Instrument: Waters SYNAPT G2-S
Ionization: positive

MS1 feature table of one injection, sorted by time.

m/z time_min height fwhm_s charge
332.302 18.74 4.5e2 8 -
277.101 18.74 4.4e2 38 -
681.567 18.76 3.8e2 46 -
294.168 18.76 3.1e2 10 -
391.203 18.76 2.8e2 10 -
303.060 18.78 5.2e2 16 -
368.419 18.78 4.7e2 7 -
415.148 18.78 3.8e2 9 -
838.218 18.78 3.4e2 10 -
547.355 18.78 3.3e2 41 -
430.433 18.78 3.2e2 31 -
429.233 18.80 4.3e2 22 -
497.228 18.80 3.2e2 10 -
441.166 18.80 3.0e2 21 -
387.089 18.81 2.9e2 10 -
275.102 18.84 4.9e2 23 -
372.088 18.84 4.9e2 22 -
633.102 18.84 4.4e2 13 -
593.433 18.84 3.5e2 10 -
207.029 18.84 3.4e2 36 -
351.110 18.86 5.9e2 39 -
725.219 18.86 4.7e2 36 -
132.100 18.86 4.0e2 22 -
221.080 18.86 3.4e2 20 -
681.482 18.88 2.9e2 13 -
526.423 18.89 3.9e2 9 -
275.091 18.89 2.9e2 22 -
335.337 18.91 6.0e2 20 -
327.377 18.91 4.2e2 71 -
283.046 18.91 3.9e2 19 -
474.132 18.91 3.1e2 21 -
664.447 18.91 2.9e2 25 -
764.210 18.91 2.9e2 5 -
389.396 18.93 3.7e2 4 -
533.335 18.94 3.8e2 16 -
183.192 18.94 3.2e2 10 -
332.351 18.96 3.4e2 19 -
275.045 18.96 3.1e2 37 -
512.410 18.98 3.2e2 10 -
268.975 18.98 3.0e2 23 -
763.213 19.00 5.4e2 12 -
288.087 19.00 4.3e2 5 -
353.125 19.00 3.9e2 21 -
253.222 19.00 3.4e2 10 -
373.181 19.00 3.2e2 16 -
409.178 19.01 3.9e2 22 -
224.087 19.03 4.8e2 40 -
408.356 19.03 3.9e2 17 -
152.069 19.03 3.7e2 20 -
135.079 19.03 3.1e2 16 -
387.095 19.03 2.9e2 10 -
614.176 19.05 5.9e2 8 -
407.178 19.05 4.5e2 7 -
453.203 19.05 4.1e2 12 -
725.514 19.05 3.0e2 5 -
430.084 19.06 4.0e2 72 -
363.305 19.06 3.5e2 10 -
213.110 19.06 3.5e2 16 -
395.163 19.08 3.0e2 7 -
333.048 19.08 2.9e2 8 -
318.072 19.13 5.0e2 80 -
411.138 19.13 3.6e2 13 -
332.059 19.13 3.0e2 36 -
446.129 19.14 6.0e2 40 -
570.592 19.14 5.3e2 10 -
539.160 19.14 3.8e2 9 -
253.225 19.14 3.8e2 23 -
242.280 19.14 3.6e2 13 -
531.524 19.14 3.3e2 69 -
159.968 19.14 3.2e2 13 -
494.194 19.16 5.0e2 11 -
429.232 19.16 4.4e2 7 -
725.225 19.16 4.4e2 8 1
520.131 19.16 3.4e2 17 -
764.206 19.16 3.3e2 32 -
352.105 19.16 3.3e2 8 -
348.084 19.16 2.9e2 36 -
375.210 19.18 4.9e2 18 -
332.302 19.18 4.5e2 17 -
489.048 19.20 3.2e2 55 -
180.967 19.20 2.9e2 78 -
437.098 19.20 2.9e2 9 -
180.099 19.21 5.5e2 24 -
387.129 19.21 3.6e2 27 -
633.102 19.21 3.6e2 36 -
681.485 19.21 3.3e2 14 -
306.303 19.21 3.2e2 8 -
600.459 19.21 3.1e2 23 -
618.341 19.21 3.0e2 7 -
373.067 19.23 4.2e2 12 -
539.154 19.23 3.7e2 8 -
417.103 19.23 3.7e2 31 -
277.113 19.23 3.2e2 29 -
353.124 19.25 5.1e2 5 -
635.407 19.25 3.3e2 7 -
681.567 19.25 3.2e2 49 -
727.219 19.25 3.1e2 55 -
387.094 19.26 3.5e2 8 -
621.388 19.26 3.3e2 35 -
282.048 19.28 5.4e2 13 -
